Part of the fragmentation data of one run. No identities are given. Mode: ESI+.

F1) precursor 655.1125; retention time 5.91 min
(124.079,27.4) (133.085,64.4) (144.076,64.6) (146.094,23.8) (166.089,33.4) (177.110,47.0) (188.102,30.2) (210.115,29.3) (653.358,23.2) (655.114,100.0)

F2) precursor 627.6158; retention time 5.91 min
(102.066,26.1) (124.081,30.9) (133.085,100.0) (144.076,49.3) (146.094,23.4) (166.089,34.8) (177.112,58.5) (188.103,39.3) (210.114,17.0) (610.835,18.5)

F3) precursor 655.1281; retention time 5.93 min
(102.067,33.9) (124.080,25.3) (133.086,100.0) (144.076,22.2) (146.093,28.6) (155.098,12.7) (166.089,19.3) (177.112,47.5) (188.102,13.4) (221.137,13.0)

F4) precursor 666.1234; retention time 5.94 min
(102.067,26.3) (124.080,28.4) (133.086,93.4) (144.076,56.0) (166.090,40.8) (177.112,68.8) (188.101,25.5) (210.114,22.4) (221.137,22.4) (666.119,100.0)

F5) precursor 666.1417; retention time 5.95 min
(102.067,44.8) (124.081,39.3) (133.085,100.0) (144.077,25.3) (146.093,25.2) (155.098,24.8) (166.088,24.9) (168.105,15.8) (177.111,66.5) (221.139,15.7)

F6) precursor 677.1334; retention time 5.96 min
(102.066,35.5) (124.080,32.0) (133.086,100.0) (144.075,45.3) (146.093,26.8) (166.089,45.5) (177.112,84.7) (188.102,25.8) (221.136,23.5) (677.128,78.6)

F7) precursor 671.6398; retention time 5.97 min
(102.066,20.7) (124.080,28.8) (133.086,100.0) (144.076,43.1) (146.092,31.0) (155.101,15.1) (166.089,39.3) (177.111,66.2) (188.104,26.0) (221.138,15.4)

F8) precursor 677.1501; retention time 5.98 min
(102.067,31.6) (124.080,36.6) (133.086,100.0) (144.076,18.3) (146.093,29.6) (155.098,17.4) (166.089,14.6) (168.106,8.6) (177.112,49.8) (221.137,13.9)

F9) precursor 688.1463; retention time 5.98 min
(102.067,45.8) (124.079,47.6) (133.085,100.0) (144.076,32.8) (146.092,39.9) (155.098,21.7) (166.089,26.0) (177.112,83.6) (188.102,17.2) (221.138,20.9)

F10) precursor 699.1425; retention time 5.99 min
(102.067,24.6) (124.079,22.5) (133.085,69.6) (144.076,31.1) (146.093,21.9) (166.089,30.4) (177.112,51.6) (188.102,15.2) (210.115,15.2) (699.141,100.0)

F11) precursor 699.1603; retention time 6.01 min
(102.066,28.1) (124.080,28.1) (133.086,100.0) (144.076,27.3) (146.093,32.8) (155.098,15.6) (166.089,19.9) (177.112,62.2) (188.102,13.7) (221.137,13.4)

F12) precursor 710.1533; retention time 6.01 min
(102.067,36.8) (124.079,52.5) (133.085,100.0) (144.076,38.1) (146.093,37.2) (155.098,22.8) (166.089,33.5) (177.112,69.4) (221.137,27.3) (710.147,70.3)

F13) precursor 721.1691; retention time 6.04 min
(102.067,33.0) (124.080,43.4) (133.086,100.0) (144.076,26.5) (146.093,34.4) (155.098,24.2) (166.089,23.3) (177.112,64.0) (188.102,15.5) (221.138,16.5)

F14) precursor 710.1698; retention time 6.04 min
(102.067,30.5) (124.080,38.7) (133.086,100.0) (144.076,13.9) (146.093,23.4) (155.098,17.6) (166.089,16.3) (177.112,56.2) (221.137,16.1) (708.639,11.5)

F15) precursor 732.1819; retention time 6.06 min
(102.067,34.6) (124.080,27.9) (133.086,100.0) (144.077,22.8) (146.094,19.0) (155.098,26.7) (166.090,25.1) (177.112,62.3) (188.103,13.6) (221.138,16.4)

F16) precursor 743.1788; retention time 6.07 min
(102.067,41.6) (124.080,38.0) (133.086,100.0) (144.077,23.6) (146.093,32.9) (155.099,16.2) (166.089,18.0) (177.111,75.2) (188.102,23.7) (221.137,19.8)

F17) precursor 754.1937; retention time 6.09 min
(102.067,31.2) (124.080,45.2) (133.086,100.0) (144.077,29.5) (146.092,39.5) (155.097,32.5) (166.090,15.6) (177.111,65.0) (221.137,24.2) (752.670,14.8)

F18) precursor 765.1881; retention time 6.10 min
(102.067,36.8) (124.080,34.3) (133.086,100.0) (144.075,29.5) (146.093,34.1) (155.098,22.2) (166.089,21.4) (177.112,70.8) (221.137,25.6) (765.181,47.5)

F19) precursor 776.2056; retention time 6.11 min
(102.067,30.9) (124.080,38.4) (133.086,100.0) (144.076,24.9) (146.093,25.1) (155.099,26.1) (166.089,24.5) (177.111,86.7) (188.102,16.7) (221.138,20.8)

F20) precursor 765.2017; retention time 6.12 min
(102.067,41.9) (124.080,35.5) (133.085,100.0) (144.076,24.4) (146.092,30.2) (155.098,28.8) (166.089,26.4) (168.106,15.4) (177.111,81.9) (221.137,15.8)

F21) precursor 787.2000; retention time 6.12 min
(102.067,30.5) (124.080,38.1) (133.085,100.0) (144.076,31.7) (146.093,28.8) (155.098,17.8) (166.089,27.8) (177.111,65.6) (221.138,16.4) (787.193,42.2)

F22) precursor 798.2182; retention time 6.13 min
(102.067,33.2) (124.080,36.7) (133.086,100.0) (144.076,32.3) (146.093,33.2) (155.097,28.1) (166.089,20.8) (177.111,77.7) (188.102,20.2) (221.138,21.4)

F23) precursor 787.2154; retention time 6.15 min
(102.066,39.6) (124.079,39.7) (133.086,100.0) (144.076,22.0) (146.093,34.4) (155.098,24.6) (166.089,22.1) (177.111,64.1) (188.102,15.9) (221.136,21.3)

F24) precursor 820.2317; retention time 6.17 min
(102.067,25.0) (124.079,35.1) (133.086,100.0) (144.076,21.7) (146.093,37.8) (155.098,19.0) (168.106,16.1) (177.112,64.4) (188.102,15.3) (221.137,18.5)

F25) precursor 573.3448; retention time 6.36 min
(102.067,51.9) (124.080,47.8) (133.086,100.0) (144.076,19.3) (146.093,29.7) (155.099,11.9) (166.088,15.0) (177.112,68.8) (221.138,13.6) (437.234,10.7)

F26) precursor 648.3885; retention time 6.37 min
(102.067,48.9) (124.080,46.2) (133.086,100.0) (144.076,33.1) (146.093,33.4) (155.099,16.0) (166.089,23.9) (168.105,14.9) (177.111,57.8) (188.101,15.3)

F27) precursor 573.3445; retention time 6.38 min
(102.067,63.4) (124.080,47.7) (133.086,100.0) (144.076,23.2) (146.093,34.7) (152.058,13.2) (155.098,15.1) (166.089,18.4) (177.111,67.9) (437.233,14.1)

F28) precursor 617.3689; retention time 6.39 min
(102.066,44.2) (124.080,42.4) (133.085,100.0) (144.076,34.3) (146.093,30.1) (166.088,28.5) (177.112,64.1) (188.102,13.3) (221.137,15.7) (233.069,12.5)

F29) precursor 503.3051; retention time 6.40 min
(102.067,83.4) (124.082,87.7) (131.061,61.6) (133.086,100.0) (144.075,57.7) (146.092,55.9) (152.059,84.9) (174.071,61.3) (177.111,92.8) (196.087,85.5)

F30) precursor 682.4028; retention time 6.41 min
(102.067,35.4) (124.079,44.6) (133.086,100.0) (144.076,38.8) (146.093,34.4) (166.089,36.9) (168.106,17.2) (177.111,83.0) (188.102,23.9) (221.138,20.4)

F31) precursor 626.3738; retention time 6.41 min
(102.067,53.1) (124.080,48.6) (133.086,100.0) (144.076,38.5) (146.093,41.2) (166.088,36.4) (177.112,61.8) (188.102,21.0) (221.137,23.6) (623.029,52.8)

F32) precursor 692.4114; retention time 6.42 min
(102.067,39.5) (124.079,38.4) (133.085,100.0) (144.076,56.1) (146.093,34.9) (155.097,22.7) (166.089,32.0) (177.112,74.8) (188.102,23.7) (221.137,24.7)

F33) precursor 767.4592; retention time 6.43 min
(129.102,20.9) (133.086,100.0) (144.077,70.7) (146.093,29.7) (166.090,35.2) (177.112,50.0) (188.104,26.1) (210.118,28.3) (221.118,26.6) (232.131,22.5)

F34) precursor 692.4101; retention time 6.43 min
(102.067,40.8) (124.080,49.2) (133.086,100.0) (144.076,44.3) (146.093,29.1) (166.089,27.9) (177.111,84.5) (188.101,21.7) (210.113,19.1) (221.140,17.2)

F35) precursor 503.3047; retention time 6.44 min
(102.066,59.7) (133.085,100.0) (139.048,54.3) (146.093,72.6) (152.059,46.5) (174.071,62.1) (177.111,73.7) (189.042,43.0) (196.083,61.5) (437.233,44.2)

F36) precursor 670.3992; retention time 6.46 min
(102.066,37.9) (124.080,42.4) (133.086,100.0) (144.076,49.4) (146.093,32.9) (155.100,16.6) (166.089,21.3) (177.112,54.1) (188.103,24.0) (221.138,17.8)

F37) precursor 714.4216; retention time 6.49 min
(102.067,40.9) (124.079,53.1) (131.059,18.4) (133.085,100.0) (144.076,47.1) (146.092,25.0) (166.089,44.7) (177.113,85.5) (188.101,19.0) (210.114,22.3)

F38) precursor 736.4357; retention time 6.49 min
(102.067,34.4) (124.080,63.8) (133.086,100.0) (144.076,40.5) (146.093,31.0) (166.088,43.1) (177.111,79.3) (188.101,29.8) (210.117,31.7) (221.134,19.3)

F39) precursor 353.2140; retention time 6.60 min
(135.112,83.3) (154.941,76.2) (185.048,95.2) (197.034,85.7) (207.896,73.8) (216.190,82.1) (216.829,88.1) (226.907,100.0) (254.929,89.2) (351.330,80.9)

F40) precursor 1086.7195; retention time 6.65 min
(120.081,88.3) (129.102,100.0) (216.095,59.2) (259.106,56.2) (630.414,46.0) (716.438,62.8) (823.499,63.3) (824.023,57.9) (889.021,47.2) (1047.590,51.5)

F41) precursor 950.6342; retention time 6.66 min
(120.080,100.0) (129.101,28.6) (136.075,27.2) (159.094,37.7) (191.119,26.7) (216.100,29.7) (229.100,35.5) (355.150,31.2) (376.164,37.5) (889.022,28.6)

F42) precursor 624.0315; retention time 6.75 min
(393.972,4.0) (455.987,3.6) (475.993,3.2) (477.990,5.5) (540.005,13.9) (558.015,3.9) (622.029,100.0)

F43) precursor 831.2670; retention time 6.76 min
(120.081,100.0) (129.102,81.4) (187.143,26.5) (216.097,46.7) (259.103,27.1) (716.436,63.0) (716.940,32.8) (772.987,29.2) (823.504,27.5) (824.006,36.9)

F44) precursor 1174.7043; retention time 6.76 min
(120.081,100.0) (129.103,88.3) (216.096,50.0) (716.444,59.4) (716.939,48.4) (823.498,83.3) (889.021,53.0) (996.569,47.9) (997.066,60.5) (1048.091,50.5)

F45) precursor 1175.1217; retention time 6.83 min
(120.080,100.0) (129.102,62.3) (172.068,38.1) (698.736,55.6) (716.452,38.7) (939.552,58.7) (1047.115,37.9) (1047.585,42.9) (1048.606,38.7) (1104.142,41.3)

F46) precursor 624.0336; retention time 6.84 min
(475.992,3.5) (477.988,4.5) (540.004,12.4) (558.014,4.2) (622.029,100.0)

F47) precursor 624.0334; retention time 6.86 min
(393.969,3.0) (475.991,3.2) (477.988,5.8) (540.005,15.3) (558.014,5.3) (622.028,100.0)

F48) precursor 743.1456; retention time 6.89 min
(120.082,87.1) (129.102,100.0) (130.105,62.1) (171.079,32.2) (187.144,41.1) (216.095,40.8) (228.132,35.6) (630.919,36.4) (716.430,43.0) (716.943,38.9)

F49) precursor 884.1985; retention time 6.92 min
(120.080,100.0) (129.101,41.3) (187.070,26.5) (277.120,24.1) (356.141,24.8) (716.436,45.3) (716.936,25.8) (773.491,25.2) (823.508,23.8) (840.397,24.4)

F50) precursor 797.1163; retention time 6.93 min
(110.071,41.7) (120.081,100.0) (129.102,99.5) (136.077,69.3) (159.092,63.3) (167.085,53.9) (173.093,42.2) (199.106,39.1) (212.107,50.5) (298.139,39.3)

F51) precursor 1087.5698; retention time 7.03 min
(120.080,100.0) (129.101,71.1) (277.116,45.7) (286.145,48.5) (630.420,51.5) (716.440,66.7) (772.979,49.3) (823.502,46.3) (889.022,50.1) (889.525,55.4)

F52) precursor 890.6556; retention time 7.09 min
(110.072,24.2) (120.080,100.0) (129.101,63.2) (136.078,28.8) (159.094,34.3) (185.165,27.1) (188.103,24.2) (209.100,27.6) (315.172,23.0) (501.263,26.5)

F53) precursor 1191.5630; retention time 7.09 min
(120.079,33.8) (133.057,27.3) (191.103,26.7) (199.107,37.7) (215.134,26.7) (216.099,41.7) (244.091,100.0) (245.094,43.3) (357.141,31.8) (357.174,41.9)

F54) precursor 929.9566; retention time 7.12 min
(110.071,56.2) (112.075,24.7) (120.081,43.0) (129.101,100.0) (136.076,41.2) (167.082,24.3) (226.154,36.8) (500.236,27.3) (812.449,24.3) (812.761,25.5)

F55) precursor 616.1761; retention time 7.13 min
(133.093,2.0) (498.145,2.5) (499.152,2.9) (543.151,2.2) (555.163,2.5) (557.162,34.9) (558.162,12.0) (559.188,2.4) (614.177,5.6) (616.174,100.0)

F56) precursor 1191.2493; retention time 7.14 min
(120.081,66.6) (136.075,45.9) (191.103,29.2) (201.087,44.7) (229.079,41.5) (244.091,78.5) (246.107,37.0) (357.142,52.1) (357.174,49.6) (470.223,100.0)

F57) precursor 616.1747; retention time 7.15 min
(498.145,3.9) (499.158,1.7) (555.164,3.3) (557.161,42.1) (558.163,16.1) (559.165,3.6) (614.181,5.6) (616.175,100.0)

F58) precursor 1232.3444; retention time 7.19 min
(120.082,23.5) (284.128,17.4) (383.214,16.0) (498.145,20.2) (571.171,38.2) (615.165,100.0) (616.173,58.9) (617.177,17.9) (1191.858,18.9) (1232.348,42.6)

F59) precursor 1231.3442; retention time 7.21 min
(120.082,28.3) (203.098,22.6) (212.098,22.0) (244.092,21.4) (571.181,46.5) (572.180,32.3) (615.165,100.0) (616.170,95.0) (617.168,22.0) (1231.359,47.1)

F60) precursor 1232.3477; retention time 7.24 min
(120.083,16.7) (129.100,23.4) (247.124,20.9) (357.141,16.9) (571.182,29.5) (615.166,100.0) (616.173,48.8) (617.171,36.3) (677.850,19.2) (1232.336,37.0)

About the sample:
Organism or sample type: Homo sapiens
MS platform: maXis
Sample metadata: method: aqueous extract, maXis; material: gastrointestinal mucosal biopsy or stool
Project: Human dataset
